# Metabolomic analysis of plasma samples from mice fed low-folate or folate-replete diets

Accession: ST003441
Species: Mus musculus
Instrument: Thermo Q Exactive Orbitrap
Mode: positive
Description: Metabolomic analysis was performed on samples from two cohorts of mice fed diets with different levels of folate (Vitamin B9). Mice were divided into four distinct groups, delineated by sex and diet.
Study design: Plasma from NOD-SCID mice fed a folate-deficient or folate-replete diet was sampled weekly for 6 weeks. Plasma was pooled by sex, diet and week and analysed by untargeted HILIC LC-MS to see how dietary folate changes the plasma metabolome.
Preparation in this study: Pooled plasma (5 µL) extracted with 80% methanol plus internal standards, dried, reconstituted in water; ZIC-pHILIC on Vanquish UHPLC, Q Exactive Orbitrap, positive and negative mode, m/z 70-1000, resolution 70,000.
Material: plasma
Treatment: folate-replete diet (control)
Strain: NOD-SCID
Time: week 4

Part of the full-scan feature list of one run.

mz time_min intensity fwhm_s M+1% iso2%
90.177 5.79 1.0e5 18 - -
839.633 5.79 1.0e5 16 - -
798.598 5.79 1.0e5 14 - -
187.058 5.79 9.8e4 12 - -
213.160 5.79 7.4e4 26 - -
874.787 5.81 4.0e5 7 - -
90.066 5.81 2.1e5 21 - -
733.556 5.81 1.4e5 34 - -
86.118 5.81 1.3e5 12 - -
226.118 5.81 1.3e5 20 - -
141.123 5.81 1.1e5 14 - -
866.429 5.81 9.1e4 10 - -
258.144 5.81 7.5e4 8 - -
221.092 5.83 1.4e5 8 - -
237.196 5.83 1.2e5 61 - -
210.079 5.83 1.1e5 14 - -
87.287 5.83 9.8e4 10 - -
860.754 5.85 2.1e5 18 118 -
212.087 5.85 2.1e5 8 - -
208.191 5.85 1.2e5 13 - -
174.112 5.85 1.2e5 12 - -
124.039 5.85 1.1e5 10 - -
151.006 5.85 1.1e5 8 - -
200.092 5.85 9.5e4 7 - -
834.760 5.87 9.0e5 42 - -
369.351 5.89 7.1e5 91 - -
204.141 5.89 3.3e5 9 - -
829.752 5.89 3.2e5 18 - -
102.091 5.89 2.8e5 9 - -
840.398 5.89 2.1e5 22 - -
887.562 5.89 1.4e5 20 - -
162.112 5.89 1.3e5 15 - -
133.108 5.89 1.3e5 7 - -
303.071 5.89 1.2e5 10 - -
87.286 5.89 9.9e4 12 - -
216.098 5.89 8.6e4 10 - -
151.144 5.91 2.9e5 12 - -
164.071 5.91 1.6e5 20 - -
81.045 5.91 1.0e5 28 - -
140.082 5.91 8.6e4 5 - -
194.886 5.91 8.5e4 16 - -
204.043 5.93 8.1e5 6 - -
383.217 5.93 5.8e5 105 - -
100.112 5.93 3.7e5 10 - -
160.133 5.93 3.6e5 15 - -
204.103 5.93 3.5e5 15 - -
186.160 5.93 1.7e5 13 - -
210.899 5.93 1.6e5 18 - -
836.544 5.93 1.3e5 23 - -
212.897 5.93 1.3e5 21 - -
768.552 5.93 1.2e5 21 - -
89.729 5.93 1.1e5 25 - -
798.389 5.93 9.1e4 10 - -
77.079 5.95 2.3e5 14 - -
92.082 5.95 1.9e5 31 - -
84.507 5.95 1.8e5 16 - -
284.124 5.95 1.7e5 14 - -
796.582 5.95 1.7e5 10 - -
848.058 5.95 1.5e5 8 - -
136.063 5.95 1.3e5 10 - -
239.139 5.97 7.8e5 32 - -
167.082 5.97 4.8e5 16 - -
103.955 5.97 4.6e5 23 - -
621.314 5.97 3.9e5 7 - -
102.091 5.97 3.6e5 5 - -
842.402 5.97 3.6e5 13 114 -
840.732 5.97 3.3e5 13 - -
621.063 5.97 3.2e5 9 - -
186.112 5.97 3.0e5 17 - -
860.419 5.97 2.3e5 18 - -
804.069 5.97 1.9e5 18 - -
92.639 5.97 1.8e5 12 - -
146.053 5.97 1.4e5 10 - -
744.553 5.97 1.2e5 34 - -
115.123 5.97 1.2e5 27 - -
192.888 5.97 1.2e5 25 - -
203.184 5.97 1.1e5 12 - -
92.822 5.97 1.1e5 15 - -
393.290 5.97 9.5e4 7 - -
92.785 5.97 9.0e4 15 - -
167.034 5.97 8.8e4 14 - -
366.210 5.97 7.9e4 20 - -
231.143 5.99 2.1e5 22 - -
217.107 5.99 1.3e5 7 - -
92.676 5.99 1.2e5 12 - -
204.136 6.01 8.2e5 16 - -
204.048 6.01 6.9e5 20 - -
204.107 6.01 5.2e5 18 - -
100.112 6.01 3.2e5 8 - -
313.176 6.01 3.1e5 37 - -
204.092 6.01 3.1e5 14 - -
136.064 6.01 2.8e5 7 - -
203.122 6.01 2.7e5 16 - -
123.964 6.01 2.6e5 30 - -
841.399 6.01 1.9e5 21 - -
768.587 6.01 1.1e5 21 - -
92.601 6.01 9.0e4 29 - -
621.564 6.02 3.7e5 15 - -
525.375 6.02 2.7e5 71 - -
800.615 6.02 2.6e5 49 - -
123.055 6.02 2.2e5 7 - -
87.175 6.02 1.9e5 17 - -
205.048 6.02 1.2e5 14 - -
175.090 6.02 1.0e5 29 - -
92.676 6.02 9.1e4 5 - -
91.971 6.04 3.6e5 23 - -
184.108 6.04 2.2e5 26 - -
269.124 6.04 2.1e5 14 - -
121.028 6.04 1.8e5 13 - -
92.602 6.04 1.4e5 38 - -
245.149 6.04 1.2e5 6 - -
830.086 6.04 1.2e5 7 - -
204.157 6.06 2.9e5 18 - -
142.086 6.06 2.9e5 15 - -
92.007 6.06 2.1e5 48 - -
84.620 6.06 1.8e5 21 - -
92.732 6.06 9.0e4 17 - -
829.418 6.08 9.1e5 31 - -
118.120 6.08 6.4e5 6 - -
84.044 6.08 6.2e5 15 - -
193.155 6.08 4.0e5 14 - -
87.510 6.08 2.6e5 45 - -
838.628 6.08 2.3e5 13 - -
290.269 6.08 2.1e5 38 - -
212.176 6.08 1.9e5 20 - -
785.649 6.08 1.8e5 82 - -
92.639 6.08 1.7e5 16 - -
125.107 6.08 1.6e5 18 - -
80.049 6.08 1.5e5 23 - -
210.113 6.08 1.4e5 21 - -
127.073 6.08 1.4e5 13 - -
99.055 6.08 1.2e5 21 - -
89.842 6.08 1.0e5 10 - -
248.170 6.10 3.0e5 65 - -
132.106 6.10 2.9e5 8 - -
271.140 6.10 2.5e5 14 - -
106.086 6.10 2.3e5 14 - -
177.088 6.10 2.0e5 14 - -
213.113 6.10 1.4e5 19 - -
137.040 6.12 7.0e5 9 - -
874.453 6.12 5.0e5 16 - -
118.099 6.12 3.5e5 14 - -
185.165 6.12 3.2e5 29 - -
400.182 6.12 3.2e5 15 - -
199.181 6.12 2.4e5 38 - -
521.328 6.12 2.3e5 7 - -
212.013 6.12 2.0e5 27 - -
189.149 6.12 2.0e5 17 - -
136.022 6.12 2.0e5 195 - -
875.121 6.12 1.9e5 8 - -
434.335 6.12 1.9e5 20 - -
430.157 6.12 1.8e5 8 - -
87.063 6.12 1.6e5 17 - -
171.077 6.12 9.9e4 17 - -
138.116 6.14 7.5e5 16 - -
332.096 6.14 6.8e5 15 - -
212.106 6.14 4.0e5 13 - -
370.355 6.14 2.0e5 59 - -
158.081 6.14 2.0e5 17 - -
91.970 6.14 1.5e5 28 - -
160.097 6.14 1.5e5 15 - -
199.170 6.14 1.4e5 9 - -
89.729 6.14 1.3e5 20 - -
92.676 6.14 1.1e5 7 - -
89.060 6.16 9.6e5 84 - -
114.091 6.16 8.6e5 56 - -
159.028 6.16 6.2e5 17 - -
168.077 6.16 6.1e5 14 - -
132.095 6.16 4.5e5 15 - -
132.107 6.16 4.3e5 12 - -
309.042 6.16 4.1e5 15 - -
84.508 6.16 4.1e5 10 - -
321.202 6.16 4.0e5 8 - -
137.005 6.16 3.3e5 16 - -
132.062 6.16 2.5e5 12 - -
313.052 6.16 2.3e5 13 - -
137.027 6.16 1.7e5 10 - -
118.081 6.18 9.3e5 15 - -
137.041 6.18 8.8e5 14 - -
537.169 6.18 8.2e5 12 26 -
756.551 6.18 5.8e5 64 53 -
132.097 6.18 5.6e5 10 - -
814.627 6.18 5.3e5 31 41 -
308.047 6.18 5.2e5 19 - -
134.106 6.18 4.0e5 12 - -
813.681 6.18 4.0e5 43 62 -
118.077 6.18 3.9e5 12 - -
91.107 6.18 3.8e5 14 - -
763.593 6.18 3.3e5 68 - -
110.071 6.18 2.5e5 27 - -
87.175 6.18 2.5e5 9 - -
811.665 6.18 2.1e5 62 - -
84.619 6.18 2.0e5 11 - -
74.087 6.18 1.7e5 10 - -
215.103 6.18 1.7e5 22 - -
874.118 6.20 7.4e5 16 - -
212.084 6.20 4.7e5 22 - -
772.583 6.20 3.8e5 104 56 -
158.118 6.20 3.3e5 44 - -
90.066 6.20 2.7e5 24 - -
